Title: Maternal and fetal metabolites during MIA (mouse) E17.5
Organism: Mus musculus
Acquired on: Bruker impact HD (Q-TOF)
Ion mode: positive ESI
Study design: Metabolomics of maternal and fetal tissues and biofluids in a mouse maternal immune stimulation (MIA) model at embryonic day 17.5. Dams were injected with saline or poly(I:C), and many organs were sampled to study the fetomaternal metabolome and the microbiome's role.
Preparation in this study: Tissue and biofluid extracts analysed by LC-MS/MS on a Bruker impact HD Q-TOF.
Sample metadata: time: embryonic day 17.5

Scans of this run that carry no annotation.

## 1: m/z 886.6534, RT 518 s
466.3287:100 443.3115:36 467.3337:25 294.3122:24 444.3159:8 295.3163:6 468.3304:5 392.2897:4 461.3232:4 455.3264:4 198.0515:3 445.2658:3 883.5933:3 403.3208:3 466.2539:3 312.3310:3 462.3175:3 469.1783:3 449.3245:3 465.2894:3 381.2498:3 884.5829:3

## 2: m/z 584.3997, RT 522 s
566.3835:100 567.3926:25 137.0577:16 477.3332:15 163.0730:14 582.3607:11 315.1643:11 279.2352:9 125.0576:9 582.4153:8 102.0690:8 216.0979:8 285.2556:8 435.3364:8 247.0807:8 567.3367:8 461.3491:7 446.3733:7 424.3007:7 524.7701:7 551.4701:7 156.0357:7

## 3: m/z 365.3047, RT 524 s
123.0433:100 365.3060:52 347.2928:38 348.2967:10 137.0609:6 363.2517:5 124.0476:4 363.2987:3 343.1638:2 352.2745:2 305.2548:2 177.1821:2 319.2267:2 233.1647:2 165.0901:2 336.2257:2 205.1832:2 228.9883:2 318.2392:2 177.1298:1 324.6795:1 101.0603:1

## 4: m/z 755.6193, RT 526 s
299.2573:100 300.2608:19 439.3577:17 281.2479:6 245.1883:6 253.2511:6 440.3565:5 141.1263:4 421.3465:4 219.1745:3 201.1641:3 457.3677:3 161.1309:3 203.1797:2 263.2365:2 422.3473:2 245.2226:2 125.1313:2 215.1794:2 159.1158:2 193.1576:2 273.2208:2

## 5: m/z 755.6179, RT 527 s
299.2587:100 439.3562:17 300.2601:16 263.2350:6 440.3559:6 175.1484:5 281.2444:5 253.2503:5 245.1898:5 457.3285:5 141.1257:5 421.3450:5 219.1709:4 457.3656:4 245.2196:3 119.0863:3 301.2597:3 153.1265:3 187.1476:3 311.2565:2 203.1830:2 473.2887:2

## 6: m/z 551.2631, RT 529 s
551.2648:100 523.2744:14 451.2479:8 177.0547:7 495.2770:6 536.2361:5 496.2784:5 131.0700:5 435.2116:5 479.2446:4 449.2285:4 508.2460:4 524.2821:3 345.1714:3 408.2318:3 393.2065:3 436.2299:3 115.9582:3 527.4915:3 521.2187:3 478.2273:3 535.2560:3

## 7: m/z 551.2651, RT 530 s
551.2632:100 523.2705:12 423.2589:6 436.2186:5 407.2227:5 495.2746:5 477.2406:5 524.2700:4 435.2143:4 421.1981:4 531.3354:3 507.2301:3 451.2457:3 549.3669:3 537.2427:3 340.2948:3 422.2433:3 345.1642:3 313.2717:3 405.1551:3 496.2762:3 533.4395:3

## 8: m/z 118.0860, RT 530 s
118.0848:100 94.9443:5

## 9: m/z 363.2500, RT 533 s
319.2283:100 137.0609:76 277.2314:64 319.1947:55 343.2593:50 175.9718:45 361.2490:43 111.0466:42 121.1009:40 125.1347:39 252.9050:39 361.3438:39 151.1443:36 153.1296:36 183.1383:36 318.2074:36 344.2651:36 193.0877:33 182.9568:32 149.0116:31 159.0029:30 99.0398:27

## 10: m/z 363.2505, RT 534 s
363.2480:100 361.2405:32 304.9867:11 361.3246:9 319.1729:8 244.0791:8 163.1462:8 176.1085:8 86.0623:7 215.1306:7 122.1037:7 275.1711:7 285.2417:7 117.0887:6 155.1417:6 204.0433:6 343.3069:6 109.1000:5 123.1061:5 213.1463:5 232.0613:5 309.1891:5

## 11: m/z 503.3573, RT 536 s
411.3089:100 249.2596:97 465.3341:90 491.8417:52 471.8357:50 501.3557:46 480.3347:34 425.3467:31 267.2607:30 81.0686:30 443.3554:30 375.2844:28 85.0282:26 353.3075:26 393.3067:25 83.0500:23 167.1777:23 412.3154:22 341.3061:21 177.0568:20 127.0370:19 471.3171:18

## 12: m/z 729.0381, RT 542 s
377.2659:100 374.2582:27 378.2689:19 374.7599:12 551.3967:10 551.8987:7 337.2044:4 375.2593:4 243.1435:3 552.4006:3 379.2727:2 206.1241:1 197.1202:1 131.0018:1 319.1919:1

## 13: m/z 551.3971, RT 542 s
374.2580:100 374.7585:37 337.2061:27 206.1247:13 197.1202:13 131.0030:11 243.1427:10 551.4009:9 375.2582:9 355.2136:8 319.1943:6 338.2083:4 149.0114:4 223.0446:3 393.2299:3 81.0694:3 123.1152:2 549.4100:2 337.2760:2 411.3629:2 121.0913:2 263.2318:2

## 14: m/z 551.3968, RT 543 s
374.2585:100 374.7633:34 337.2047:19 375.2584:16 551.3923:12 149.0104:10 338.2104:10 243.1417:9 131.0002:8 206.1208:8 197.1189:6 112.0283:5 95.0853:4 355.2176:4 411.3704:3 337.1692:3 549.3809:3 374.3794:3 549.4615:3 223.0489:3 263.2311:3 173.1323:3

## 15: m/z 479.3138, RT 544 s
479.3154:100 308.3294:24 477.3445:10 477.3047:8 147.1177:7 477.2575:6 162.0240:6 326.3370:5 192.9549:5 477.2261:5 205.0974:4 287.2054:4 406.3021:4 435.3273:4 472.8197:4 112.1179:4 301.2570:4 435.2165:4 165.0885:4 214.9980:3 313.2096:3 417.2614:3

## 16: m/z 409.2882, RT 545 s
409.2914:100 183.0413:19 155.0109:12 81.0688:3 407.2662:3 111.1202:2 206.1170:2 131.0816:2 93.0723:2 236.2043:2 371.2988:2 400.8264:2 98.9843:2 335.1688:2 123.1173:2 170.9919:2 173.0224:1 227.1842:1 381.2542:1 144.0926:1 293.2121:1 310.2740:1

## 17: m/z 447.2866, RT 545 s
183.0419:100 247.2400:95 201.0508:58 137.0565:50 387.3225:38 98.9847:36 149.0941:30 155.0107:30 388.3242:22 127.0161:20 427.3405:15 163.0766:13 317.2480:13 177.0928:13 177.1631:12 303.2620:12 136.1207:11 257.1630:11 413.2032:11 135.1151:10 165.0871:10 337.2096:10

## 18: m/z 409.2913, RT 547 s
409.2935:100 155.0093:20 183.0386:19 407.3284:5 362.2726:4 83.0826:3 96.0836:3 287.1919:3 358.2920:3 407.1929:3 166.9966:3 184.0313:3 233.1790:3 179.0439:3 209.1015:3 354.2635:3 390.3098:3 171.1118:2 177.1643:2 229.1377:2 335.1671:2 368.2710:2

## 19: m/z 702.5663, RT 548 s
348.2863:100 377.2654:39 349.2894:19 378.2683:10 184.0729:3 379.2711:2 350.2914:1

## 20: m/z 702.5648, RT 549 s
348.2867:100 377.2654:48 349.2907:19 378.2685:11 350.2937:3 184.0716:2

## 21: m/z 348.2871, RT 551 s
348.2865:100 259.0514:7 237.0583:6 163.1099:6 191.0396:6 222.1551:5 275.1596:5 281.0888:5 287.1707:5 341.1735:5 346.2982:5 89.0591:4 179.1383:4 286.2341:4 326.1686:4 95.0822:4 119.0819:4 177.0504:4 188.0331:4 335.1867:4 346.2269:4 129.1004:3

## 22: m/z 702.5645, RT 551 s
348.2862:100 377.2638:52 349.2903:25 363.2476:20 347.2587:11 184.0756:10 378.2670:8 364.2509:6 355.2645:5 348.2381:5 357.2788:5 391.2497:5 279.2278:4 361.2343:4 189.0443:4 121.1002:4 364.1664:3 522.3296:3 346.3100:3 351.1225:3 653.5095:3 699.5618:3

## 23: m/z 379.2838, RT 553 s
123.0434:100 377.2649:74 333.2408:61 379.2826:37 334.2448:12 361.3098:10 305.2456:10 124.0493:6 137.0597:5 361.2720:4 151.0751:3 306.2569:3 362.3120:2 150.0690:2 85.1037:2 253.1237:2 287.2310:2 81.0720:2 335.2431:2 291.2338:2 125.0930:2 149.0600:2

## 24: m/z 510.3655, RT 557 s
142.0259:100 369.3492:50 365.3212:22 370.3510:9 510.3695:8 217.1968:7 119.0840:7 177.1633:7 243.2182:6 161.1338:5 366.3193:5 147.1148:5 143.0300:5 507.3798:5 81.0700:4 151.1458:4 159.1105:3 132.0887:3 492.3391:3 507.2290:3 175.1439:3 229.1915:3

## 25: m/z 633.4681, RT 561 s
633.4709:100 337.2334:59 338.2366:14 319.2227:9 631.4832:8 320.2238:6 631.3829:6 217.1105:5 264.0961:4 312.1801:4 333.1588:4 241.1440:4 295.1202:4 446.2896:3 173.0139:3 455.3652:3 299.2556:3 378.9205:3 405.0057:3 338.3041:3 126.0690:3 264.2225:3

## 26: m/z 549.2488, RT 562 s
549.2519:100 184.0744:21 521.2526:18 104.1078:9 433.1987:9 421.2354:8 447.2179:7 461.1949:6 493.2557:6 535.2735:6 475.2224:5 420.2310:5 522.2615:5 434.2077:5 258.1103:4 476.2155:4 537.9989:4 219.8875:4 419.2224:4 478.2400:4 177.0528:3 533.2548:3

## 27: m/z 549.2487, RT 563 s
549.2474:100 184.0721:15 521.2575:11 433.2031:9 421.2367:7 522.2593:7 406.2032:6 142.0269:5 493.2545:5 364.1913:5 547.3726:5 461.1952:5 132.0934:4 289.1547:4 509.2363:4 102.0694:4 465.2354:4 437.2250:4 463.2213:4 265.2514:4 283.0781:4 462.2149:4

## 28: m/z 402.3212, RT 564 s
339.2510:100 293.2093:67 275.2004:62 385.3011:48 386.3032:40 400.3313:35 294.2279:34 181.1247:33 340.2586:32 384.2910:31 385.2694:26 357.2700:25 153.0891:22 167.1082:20 247.2015:20 135.1151:20 231.1615:20 159.1217:19 390.0591:18 152.9608:17 305.1545:17 344.2517:16

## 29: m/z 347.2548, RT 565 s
347.2567:100 151.1454:8 331.2117:8 107.0870:6 313.2742:6 194.0541:5 118.9278:5 124.0746:5 331.2738:4 345.1587:4 331.1557:4 324.9522:4 255.2087:4 85.0984:4 83.0894:3 228.1036:3 338.2445:3 93.0541:3 280.1043:3 146.0579:3 229.1942:3 257.2475:3

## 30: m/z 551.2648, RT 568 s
551.2642:100 523.2722:15 435.2194:8 441.3733:6 463.2099:5 495.2736:5 524.2676:4 421.2068:4 451.2472:4 407.2220:4 421.2425:4 369.3364:3 423.2516:3 477.2153:3 406.2167:3 522.2626:3 496.2850:3 121.1002:2 408.2269:2 393.2064:2 436.2198:2 450.2267:2

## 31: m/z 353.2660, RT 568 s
353.2661:100 254.2582:18 292.9115:13 351.1780:13 323.6930:10 76.0255:9 279.2311:9 109.1039:8 225.1103:8 81.0713:8 183.0959:8 232.1291:8 289.1803:8 340.8029:8 121.0385:8 123.0819:8 181.0811:8 117.0708:8 263.2282:8 312.1654:8 351.2892:7 331.1415:7

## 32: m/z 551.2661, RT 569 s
551.2623:100 523.2595:13 435.2150:10 369.3350:8 536.3398:8 549.2543:7 495.2744:7 142.0271:6 311.1809:6 524.2760:6 177.0545:6 449.2336:6 421.2083:5 393.2063:5 422.2471:5 378.1872:5 549.3184:4 536.9869:4 533.4646:4 533.3142:4 281.1703:4 299.1914:4

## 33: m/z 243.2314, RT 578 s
243.2327:100 85.1000:8 125.1033:8 81.0693:8 136.1215:8 228.0891:8 163.1554:7 83.0851:6 101.0616:6 208.8895:6 140.1104:6 89.0637:5 135.1156:5 177.9511:5 161.1381:5 173.1517:5 202.8876:5 226.1158:5 103.0677:5 149.1307:5 205.1980:5 189.0033:4

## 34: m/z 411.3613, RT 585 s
411.3630:100 123.1158:33 121.1001:32 409.2529:31 109.0995:31 161.1329:28 191.1821:24 145.1037:23 219.1698:22 217.1971:21 247.2069:20 393.3557:20 409.4760:20 181.1087:19 117.0730:18 203.1882:18 409.3220:18 133.0992:17 175.1482:17 283.2449:17 329.2878:16 135.1201:16

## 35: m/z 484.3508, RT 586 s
484.3540:100 481.3654:48 482.3664:26 423.2905:23 482.2921:20 321.2791:13 183.0408:10 225.2231:10 481.3207:10 179.0562:8 243.2285:8 332.2257:7 226.2227:6 251.1646:6 216.1363:5 181.0857:5 334.1642:5 393.3058:5 447.2462:5 155.0087:5 203.0758:5 440.2487:5

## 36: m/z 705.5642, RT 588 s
349.2709:100 350.2742:21 379.2812:12 184.0735:2 351.2766:2 380.2836:2

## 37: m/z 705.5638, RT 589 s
349.2708:100 350.2741:21 379.2815:11 380.2863:2 351.2794:2

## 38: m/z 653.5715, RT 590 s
309.2782:100 263.2375:41 651.5756:28 310.2811:26 117.0362:16 245.2243:16 264.2410:8 179.1823:5 81.0688:5 653.5774:5 157.1228:4 135.0459:4 83.0851:4 165.1632:4 151.1505:4 246.2288:3 107.0160:3 135.1159:3 123.1177:3 311.2869:3 175.1460:3 189.1611:3

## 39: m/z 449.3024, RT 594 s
183.0411:100 155.0103:64 449.2976:35 201.0521:22 98.9829:14 127.0160:14 137.0571:9 95.0845:8 184.0426:5 389.3326:5 123.1153:5 429.3376:5 323.2873:5 199.0330:4 305.2879:4 111.1153:4 97.0982:3 445.0615:3 410.3495:3 306.2499:3 447.2931:3 447.2297:3

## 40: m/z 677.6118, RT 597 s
350.3009:100 349.2712:38 351.3050:19 352.2983:3 537.4852:2 675.4815:2 677.6045:2 214.1261:1

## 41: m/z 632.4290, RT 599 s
216.0621:100 632.4274:11 198.0519:8 217.0661:6 137.0592:3 173.0233:2 218.0676:2 629.3542:2 629.5687:2 216.2661:1 196.1208:1 480.3003:1 629.3989:1 279.2274:1 417.3750:1 558.3772:1 311.1198:1 478.4349:1 138.0632:1 223.1448:1 224.1458:1 616.4504:1

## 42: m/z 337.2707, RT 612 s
337.2698:100 335.2603:20 149.1400:6 83.0514:5 303.7017:5 123.1166:4 302.7333:4 136.1215:4 175.1194:4 272.2544:4 319.2950:4 284.7449:3 218.8691:3 99.0781:3 75.0426:3 245.2302:3 280.1663:3 289.2873:3 335.1562:3 226.8947:3 153.1237:3 217.0402:3

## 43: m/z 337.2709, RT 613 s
337.2734:100 335.2570:13 129.0928:9 121.0958:6 321.2689:6 115.0774:6 296.2944:6 127.0706:5 151.1502:5 97.0641:5 299.1498:5 95.0860:4 206.0661:4 219.1388:4 304.2062:4 171.1586:4 168.8647:4 180.1479:4 318.3135:3 302.2181:3 298.0868:3 139.0714:3

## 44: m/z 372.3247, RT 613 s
372.3252:100 88.1129:57 121.1033:37 135.1175:36 236.2022:25 105.0704:25 285.2230:24 170.1522:23 243.2187:22 132.0923:20 279.2711:19 264.2376:19 185.1341:18 163.1075:16 196.1671:16 147.0756:14 197.1462:13 238.2104:13 339.3250:13 171.1182:12 313.2618:12 224.2039:12

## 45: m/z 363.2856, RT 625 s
363.2859:100 360.7853:5 265.1240:5 361.2929:4 324.2927:3 345.2077:3 163.1241:3 245.1419:3 249.1499:3 358.8306:2 361.1442:2 219.0408:2 312.3027:2 163.0746:2 215.0067:2 123.0805:2 203.0414:2 161.9740:2 186.0142:2 323.2263:2 325.2483:2 82.0754:2

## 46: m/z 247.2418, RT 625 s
247.2394:100 124.0851:34 231.0911:17 93.0708:15 165.1130:14 189.0786:14 149.1296:13 148.0590:13 190.8493:13 202.1396:11 193.8359:10 100.0685:10 95.0886:10 163.9889:9 97.1027:8 177.1671:8 91.0552:7 125.0797:7 211.1382:7 81.0689:6

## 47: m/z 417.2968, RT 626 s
417.2966:100 137.0588:37 399.2884:18 177.0898:16 191.1057:8 163.0757:7 138.0628:6 123.0437:5 401.3381:4 400.2853:3 178.0948:3 402.3383:2 205.1329:2 400.3146:2 83.0894:2 234.8276:2 139.0626:2 117.1059:2 397.3401:2 152.1444:1 153.0539:1 275.2006:1

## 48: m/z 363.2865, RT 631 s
363.2856:100

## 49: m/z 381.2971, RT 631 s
381.2937:100 357.1932:61 189.0038:40 339.1803:29 379.2816:27 379.3037:26 185.0134:21 340.1904:21 203.0210:17 195.0699:15 358.1981:15 179.1044:13 359.1992:13 174.9873:12 217.0376:12 181.0495:11 338.3400:11 147.0133:10 176.9841:10 167.0370:10 205.0168:10 213.0468:10

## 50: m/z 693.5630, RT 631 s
693.5643:100 363.2854:12 353.3013:7 351.2843:6 353.2673:5 352.2942:3 354.3061:3 364.2859:3 365.3027:2 691.5597:2 691.4738:2 690.5055:1 351.2351:1 690.4590:1 690.5524:1 354.2609:1 373.2756:1 673.4719:1 201.1615:1 282.2438:1 349.2670:1 257.2489:1

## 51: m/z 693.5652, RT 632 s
693.5626:100 363.2841:29 351.2859:28 353.3005:26 353.2623:9 354.3037:8 364.2909:7 352.2911:7 690.6055:6 603.5353:6 349.2698:4 691.5485:4 604.5263:4 337.2318:3 350.2765:3 691.4670:3 281.2469:3 356.2683:2 355.2758:2 690.4937:2 349.2339:2 300.2599:2

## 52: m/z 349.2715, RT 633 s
349.2708:100 347.2539:11 121.1006:4 325.0892:4 86.0948:3 256.9699:3 163.1448:3 321.1147:3 122.0269:3 93.0704:3 202.1265:2 201.1639:2 203.0354:2 278.1399:2 322.0689:1

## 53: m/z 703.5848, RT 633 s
184.0728:100 363.2873:30 349.2693:10 306.2772:9 700.5174:7 364.2953:7 700.4695:7 97.0665:7 700.4173:6 275.2198:5 373.2685:5 369.7653:5 185.0737:5 700.7624:5 656.8619:5 701.4381:5 391.2974:4 370.7406:4 87.0990:4 206.0780:4 263.2271:4 351.2854:4

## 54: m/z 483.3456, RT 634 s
483.3477:100 481.3679:33 481.2979:6 119.0521:5 267.1327:5 405.0992:4 121.1014:4 171.1103:4 83.0865:4 169.8117:4 423.3477:4 442.1993:4 118.0886:3 191.0001:3 293.9258:3 381.3031:3 150.0895:3 177.1621:3 203.1768:3 340.1065:3 342.3134:3 465.0319:3

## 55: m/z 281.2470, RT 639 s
141.1271:100 281.2482:53 253.2523:52 123.1161:45 111.1145:42 245.2260:31 95.0853:31 263.2350:31 81.0673:29 109.1013:26 264.2429:26 83.0489:24 142.1308:24 107.0869:23 97.1003:22 125.1317:18 137.1271:18 247.2406:17 83.0830:16 161.1328:14 259.2159:13 235.2346:12

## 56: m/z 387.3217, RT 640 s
327.2891:100 299.2543:87 385.3316:32 328.2949:23 293.2809:17 300.2626:16 281.2475:14 263.2280:12 97.1037:11 246.2315:11 330.2330:11 380.2990:10 367.3210:10 219.2171:10 265.2554:9 349.2626:9 141.1252:8 193.1953:8 303.2684:8 351.2782:8 232.0051:8 137.1309:8

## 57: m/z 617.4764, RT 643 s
617.4785:100 319.2250:54 321.2348:30 615.4473:30 494.0072:29 380.2880:28 604.4771:27 615.4781:25 175.1250:24 614.3943:23 317.0694:21 614.2941:21 76.0077:21 615.3907:20 241.1974:18 369.3547:18 614.5180:18 93.9102:18 182.0030:18 574.1656:18 614.4349:18 331.9547:17

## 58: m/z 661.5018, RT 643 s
661.4999:100 337.2346:26 347.2533:13 157.1048:8 349.2074:7 659.4948:7 205.1917:6 658.4855:6 251.0228:5 627.4926:5 624.5329:5 97.0632:5 215.1321:5 257.2167:5 317.0710:5 338.2437:5 659.5377:5 626.4128:5 302.1367:4 133.0801:4 314.2622:4 457.2542:4

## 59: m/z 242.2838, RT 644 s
233.2077:100 174.0959:44 199.9993:41 179.9780:36 192.8716:27 201.1732:23

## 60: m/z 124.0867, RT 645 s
124.0875:100 102.9558:5

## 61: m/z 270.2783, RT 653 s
270.2799:100 191.9993:14 191.9763:10 223.1001:8 185.1154:7 169.9884:6 251.2028:5 233.1906:5

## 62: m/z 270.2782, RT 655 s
270.2749:100 254.2465:15 119.0836:14 251.2094:9 139.1133:8 241.1456:8 201.0085:7 103.0385:7 257.0335:5 242.2514:4

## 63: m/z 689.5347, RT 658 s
355.2631:100 356.2633:33 373.2721:24 653.5115:23 159.1149:18 654.5097:15 337.2543:14 319.2392:10 313.2737:10 671.5262:10 246.1525:10 261.1884:9 281.2491:9 338.2527:8 147.1192:7 213.1631:7 299.2572:7 245.1572:7 686.4983:6 262.1667:6 686.4523:6 687.5193:6
